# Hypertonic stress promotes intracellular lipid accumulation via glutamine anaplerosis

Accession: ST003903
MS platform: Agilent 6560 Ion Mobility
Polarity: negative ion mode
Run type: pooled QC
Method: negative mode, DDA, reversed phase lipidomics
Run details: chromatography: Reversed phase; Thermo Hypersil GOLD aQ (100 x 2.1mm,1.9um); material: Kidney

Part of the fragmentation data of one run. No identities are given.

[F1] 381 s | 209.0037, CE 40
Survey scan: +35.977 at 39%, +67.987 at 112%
strong (>30%): 121.0293
medium (5-30%): 115.1034 117.0136 184.7743 189.8009 190.1747 207.0312
weak (<5%): 121.0682 121.0876 126.9530 142.1218 144.0431 145.1552 156.9530 162.0571 163.8234 169.0622 180.7814 181.0620 199.9043

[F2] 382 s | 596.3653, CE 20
strong (>30%): 310.2807 480.3091 536.3611
medium (5-30%): 161.0436 185.0240 224.0707 283.2597 286.0077 309.2773 310.0170 311.2865 312.0771 314.2125 322.9912 352.9881 365.0010 366.0136 387.0125 387.3268 392.9926 406.9981 432.0105 452.9911 471.9890 490.0165 512.9993 517.0256 528.9922 535.3159 535.3581 538.4544 540.9955
weak (<5%): 313.0237 456.9572 514.8847 533.4075

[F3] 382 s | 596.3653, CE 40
strong (>30%): 283.2609 309.2796 311.2873 340.9782
medium (5-30%): 100.0384 119.0734 142.8475 177.9880 199.1341 225.0695 251.9955 264.9953 283.2117 284.2685 310.2806 314.9794 322.0378 325.1707 332.9916 336.9871 337.9855 346.9917 348.9868 363.9906 366.9825 370.9787 371.9942 390.9762 413.0240 413.3810 424.3922 429.0599 433.3685 437.9916 533.4216 534.4907

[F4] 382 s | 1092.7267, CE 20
strong (>30%): 288.0147 393.0025 407.0056 413.0924 436.9822 504.9943 508.3369 509.3436 568.3608 569.3674 949.1124
medium (5-30%): 165.0188 283.2631 294.2318 317.9773 332.0147 355.0170 361.0034 383.8931 460.9781 489.0081 497.0188 739.5413 787.0224 849.0017 851.6566 852.4200 869.0096 878.5504 893.5650 912.9963 932.0616 939.0015 945.0540 1031.7012 1075.1644

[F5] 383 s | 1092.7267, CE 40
strong (>30%): 155.0897 214.0453 228.9909 251.0083 284.2720 309.2825 319.8869 353.0071 395.0298 424.9835 427.9904 437.2568 458.0594 508.3427 509.3444 534.0364 544.9869 643.0224 647.0245 705.0267 792.9730 846.9929 869.0537 984.1547 1007.0887 1033.7472
medium (5-30%): 339.1801 391.7153 417.9349 541.0082 683.0224 753.0399 784.9479 885.0088 929.0620 1062.9847

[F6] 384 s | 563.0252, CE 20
strong (>30%): 115.0402 120.9892 159.0652 183.1013 184.8580 259.1142 297.0070 330.9805 331.0226 335.2989 339.0128 375.0498 376.9702 444.0036 451.0372 479.0109 503.0148 519.2856
medium (5-30%): 163.9347 244.9820 265.0402 275.0100 309.9472 331.0515 350.9828 377.0106 382.2867 389.4180 399.0461 415.9794 417.1723 419.0054 482.9789 503.1611 503.3315 545.4874

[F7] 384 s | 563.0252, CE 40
strong (>30%): 148.0044 163.0005 195.0004 203.0332 209.0600 221.1001 263.0310 292.9783 293.1366 310.0018 330.9792 347.2888 350.9897 368.9816 378.9862 387.0602 396.9665 403.3249 432.9846 519.3454
medium (5-30%): 146.1160 183.1922 195.0297 208.0306 261.1884 269.1604 276.0396 299.2486 319.0052 325.9866 340.9732 369.9853 379.1256 391.9887 425.0570 479.0079

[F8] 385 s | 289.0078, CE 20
strong (>30%): 116.9980 161.0150 220.9837 230.9891 246.0207
medium (5-30%): 107.0796 110.1485 112.0799 117.9670 119.8665 156.8505 161.0309 178.1035 182.0465 183.9977 186.8429 193.9377 196.7755 204.1193 215.1578 222.8285 227.1202 238.1546 272.0248 272.7880 275.8283 281.7436 283.2805 285.7729
weak (<5%): 133.0694 137.9950 151.8660 234.9250 234.9676 253.2817 270.8506

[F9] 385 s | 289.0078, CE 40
strong (>30%): 128.9943
medium (5-30%): 111.9548 115.0922 135.0055 159.0395 206.0163 250.0716 252.9397
weak (<5%): 129.0535 133.0573 182.8394 187.8565 205.7967 210.2192 230.7869 258.8438 258.9961 259.7856 266.1677 285.2852 285.7170

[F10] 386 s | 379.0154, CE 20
strong (>30%): 128.9953 136.0407 228.9836 249.1523 277.8300 298.9757 354.9052
medium (5-30%): 110.0281 123.8849 148.1105 157.1380 183.1545 198.8488 211.7873 215.9652 221.1915 230.2801 241.1849 243.9790 250.9950 254.9833 259.7911 267.1272 279.8560 298.0804 315.8283 317.2882 332.7437 343.3546 344.9477 353.7265 359.1153 364.0007 364.6776 370.2023 372.4064

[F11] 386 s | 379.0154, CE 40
strong (>30%): 214.9898 228.1319
medium (5-30%): 128.1388 185.0005 186.9977 190.9862 245.9706 287.7923 289.2451 374.6783
weak (<5%): 182.8242 245.2841 259.9313 324.2246

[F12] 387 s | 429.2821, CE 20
strong (>30%): 135.0179 139.0754 217.0058 239.0252 256.9859 280.7601 283.9883 284.9702 304.9996 305.9877 323.2382 329.9975
medium (5-30%): 113.1091 114.9207 127.1450 134.8998 135.0499 152.0288 169.2023 174.9899 182.1630 222.8337 232.8938 235.1275 241.1741 244.9203 277.9052 284.0827 287.7568 317.1148 321.0833 347.3086 348.0735 361.2267 392.3529 401.9405

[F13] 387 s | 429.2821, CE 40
strong (>30%): 107.0475 131.0066 178.9913 206.9868 228.9898 237.9880 245.0012 246.9866 277.1940 280.9875 282.2806
medium (5-30%): 102.9787 126.0927 131.0298 135.9929 156.1331 166.8775 179.2141 182.0652 207.1057 219.1458 238.0202 250.8754 252.7453 257.1474 258.0122 266.0259 268.0542 308.0424 324.2559 329.2889 355.0420 376.7802 390.1372 403.2869 420.1606

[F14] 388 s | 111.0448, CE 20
strong (>30%): 104.3593 109.4507
medium (5-30%): 102.4959 103.1446 105.5846 106.1642 106.5729 108.5271 109.1742

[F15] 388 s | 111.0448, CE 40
strong (>30%): 100.2069 101.6249 103.2082 106.0423 106.2143 106.4115 107.0508 107.5010 107.7823

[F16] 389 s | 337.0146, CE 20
strong (>30%): 143.9969 163.0015 193.0057 198.9861 200.9989 233.0095 253.9966 261.3297 269.0078 289.0324 291.2325 316.9725
medium (5-30%): 103.0740 108.9337 134.9651 142.8273 143.0850 166.9397 167.0610 171.8342 183.1027 188.2093 209.8363 216.2504 216.8029 219.2261 224.0240 228.2586 230.8820 239.0300 263.8980 268.9185 313.2663 313.9836 324.3561 334.4137

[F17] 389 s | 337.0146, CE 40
strong (>30%): 113.0036 152.9950 180.9900 200.9980 240.9919 325.3905
medium (5-30%): 102.9646 128.8324 143.1016 145.9689 161.1466 176.9269 186.0548 186.8429 220.8504 244.1311 257.7276 323.7552
weak (<5%): 111.0223 113.0452 133.9894 136.1093 143.8137 145.0630 174.1859 176.8437 199.1529 242.0825 245.8071 257.7610 286.7258 291.8942 300.7214 320.2055 333.9624 334.8080

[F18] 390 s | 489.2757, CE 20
strong (>30%): 143.0688 182.0605 188.9941 238.9738 283.1128 296.9411 310.9951 322.9872 336.9882 366.9797 369.9818 383.1305 468.9857 469.9803 489.2775
medium (5-30%): 147.0080 149.0563 161.8315 214.9384 228.9864 267.8891 283.2336 306.1904 324.1808 325.0082 354.9438 354.9634 355.8745 357.7922 360.9834 389.0103 443.4138 448.5170 460.9522
weak (<5%): 127.1685 248.7319

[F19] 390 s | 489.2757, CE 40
strong (>30%): 107.0485 165.0548 176.0939 179.0079 196.9843 217.0442 237.0083 260.9809 270.1587 292.9639 296.9919 473.2448
medium (5-30%): 128.1467 186.7759 188.7964 214.7550 265.2100 267.0022 269.2286 282.0106 287.1439 290.8611 313.0060 322.7740 339.9807 348.2487 351.3569 352.2568 355.9926 360.8367 369.0660 384.2198 412.8241 425.3433 459.4203 474.2550

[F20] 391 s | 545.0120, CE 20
strong (>30%): 161.0286 232.9787 249.0335 252.9889 258.9795 276.9808 277.0081 285.2109 287.1830 291.0040 317.1714 332.9946 333.2886 340.9877 350.9885 380.9736 387.0616 425.0052 443.0171 469.3574 485.0223
medium (5-30%): 234.9605 249.0460 328.9806 360.9868 364.9940 371.0283 381.0142 398.9908 401.0071 407.2063 418.9856 437.0246 446.9879 456.9766 476.0573

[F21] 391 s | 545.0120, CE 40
strong (>30%): 125.0572 153.9909 197.0001 211.0183 266.9855 312.9859 319.9940 334.9936 340.9928 357.0249 358.9694 397.3262 421.0113 509.3407
medium (5-30%): 140.9923 155.0097 166.0559 170.9843 201.2490 244.9737 297.0181 312.9188 317.1959 322.9925 323.0917 331.9883 341.9843 377.9961 404.9713 410.1927 469.7142 477.1511 487.9670 495.8476 502.8787 541.5482

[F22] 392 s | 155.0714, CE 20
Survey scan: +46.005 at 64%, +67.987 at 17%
strong (>30%): 100.9496 112.8726 116.8857 117.9746 120.8353 122.8660 123.8423 126.9021 134.9570 140.8852 141.1494 153.1798
medium (5-30%): 109.9572 113.8795 114.9282 118.9193 118.9736 127.0353 129.0291 130.1736 149.0902 149.9781 151.0359

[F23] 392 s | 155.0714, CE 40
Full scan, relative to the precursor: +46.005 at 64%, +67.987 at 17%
strong (>30%): 134.9375
medium (5-30%): 103.0317 118.8832 121.9691 124.1327 139.0919 147.9583 152.0021
weak (<5%): 115.1053 150.0292 152.0847 153.2014

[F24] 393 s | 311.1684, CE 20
strong (>30%): 129.0541 183.0087 184.0214
medium (5-30%): 104.0398 126.1044 132.0555 162.9124 176.8437 181.9847 199.2461 234.2274 247.0351 248.8745 252.1100 257.3202 258.9625 268.8061 271.2561 295.6961
weak (<5%): 102.9117 108.9005 129.0878 131.8729 136.9145 144.9625 171.0389 171.1662 173.8925 201.0316 210.0529 211.9619 216.1635 235.2734 263.2715 266.9906 273.0752

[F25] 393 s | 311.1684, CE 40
strong (>30%): 174.9950 183.0109 185.9941 230.0118 230.1126
medium (5-30%): 174.9072 179.0086 186.8714 194.1798 197.0252 213.9253 214.9155 270.2389 272.1682 277.2093 292.1853 305.0961
weak (<5%): 109.8568 114.9077 122.0536 124.1017 125.1263 147.1052 150.9077 151.1684 155.1325 158.0589 158.0982 161.8934 218.2438 230.0640 238.7989 264.7855 264.8817 304.9269 305.3026

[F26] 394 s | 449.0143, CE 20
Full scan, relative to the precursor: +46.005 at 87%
strong (>30%): 100.9998 112.9987 116.9946 121.0310 129.1618 143.0729 232.9849 245.0021 277.0065 283.0030 322.9999 368.9977
medium (5-30%): 116.9459 123.0531 127.1254 170.0400 173.9429 180.0156 184.7766 185.8320 203.1370 217.2076 222.9147 223.1629 232.1992 244.0496 263.7625 272.8397 294.8896 295.0807 307.0425 332.2617 361.3324 383.3683 384.1243 398.3311

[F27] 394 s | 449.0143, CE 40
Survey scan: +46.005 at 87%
strong (>30%): 140.9959 199.0000 202.9941 214.0004 226.9895 227.0129 228.9847 253.7583 264.9906 267.0027 374.3029
medium (5-30%): 103.0825 104.0115 106.9435 113.0980 117.0668 143.1308 143.1474 197.0146 226.9264 229.8635 233.7435 237.0078 267.0474 272.7134 301.2642 314.3164 314.9454 315.1923 354.2629 355.7761 391.7109 391.7321 393.3508 420.2247 442.0532

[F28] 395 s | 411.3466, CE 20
strong (>30%): 393.3385 411.3476
medium (5-30%): 167.0705 183.1381 225.8541 235.0001 236.9975 306.9817 311.0115 350.3478 353.3033 370.9847 394.3423
weak (<5%): 117.0475 139.9911 143.8262 211.9523 213.9354 279.6989 282.9962 297.3365 302.7444 349.3449 352.7072 371.9905 374.8252

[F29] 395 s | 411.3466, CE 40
strong (>30%): 111.0774 152.9929 154.9920 178.9915 204.0066 207.0054 218.9846 232.9969 233.9998 298.9969 300.0270 302.9812 340.9841 349.3465 366.0077 393.3304
medium (5-30%): 101.0020 119.8436 159.9396 165.1298 187.0378 188.0472 219.8595 235.1062 251.8451 262.9951 263.2038 265.8105 266.8127 299.0415 303.0167 330.0664 341.0147 341.3861 357.6804 366.0532

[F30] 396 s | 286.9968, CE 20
strong (>30%): 216.9880
medium (5-30%): 108.0279 108.9658 116.9922 149.0174 169.0848 186.7859 191.0940 191.1108 198.8733 210.2343 234.2434 274.0283 274.9514
weak (<5%): 102.1337 102.8518 108.8425 111.8966 113.0389 129.0219 145.8973 148.1317 154.8496 165.1030 181.7878 220.7643 227.9541 242.9591 245.7213 245.8346 254.0902 257.1530 258.1072 263.1079 271.9274 282.1814
